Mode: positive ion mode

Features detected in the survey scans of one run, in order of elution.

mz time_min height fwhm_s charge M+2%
502.410 16.22 9.3e1 17 - -
486.379 16.22 7.7e1 10 - -
268.224 16.22 7.6e1 4 - -
688.522 16.22 5.6e1 6 - -
182.186 16.22 3.7e1 4 - -
589.492 16.23 1.4e2 7 - -
594.574 16.23 1.3e2 12 - -
642.538 16.23 1.1e2 4 - -
446.337 16.23 8.1e1 3 - -
146.980 16.23 7.7e1 72 - -
644.590 16.23 7.2e1 15 - -
352.295 16.23 5.5e1 12 - -
514.517 16.23 4.2e1 6 - -
676.547 16.23 3.9e1 4 - -
406.327 16.23 3.8e1 4 - -
322.291 16.23 3.7e1 11 - -
445.319 16.24 1.6e2 6 - -
569.464 16.24 1.2e2 8 - -
391.286 16.24 1.1e2 23 - -
622.604 16.24 1.0e2 6 - -
420.336 16.24 4.4e1 7 - -
501.400 16.24 1.4e2 37 - -
628.523 16.24 1.2e2 8 - -
518.443 16.24 1.2e2 18 - -
629.518 16.24 1.2e2 5 - -
551.509 16.24 1.1e2 4 - -
411.356 16.24 1.0e2 3 - -
664.648 16.24 8.4e1 3 - -
474.381 16.24 7.5e1 9 - -
683.559 16.24 7.3e1 7 - -
375.264 16.24 4.6e1 10 - -
682.546 16.24 4.4e1 6 - -
223.986 16.24 4.3e1 13 - -
395.329 16.24 4.2e1 7 - -
522.475 16.25 1.5e2 28 - -
467.412 16.25 1.3e2 7 - -
560.491 16.25 1.3e2 9 - -
599.491 16.25 1.3e2 14 - -
544.449 16.25 9.9e1 5 - -
433.347 16.25 9.7e1 3 - -
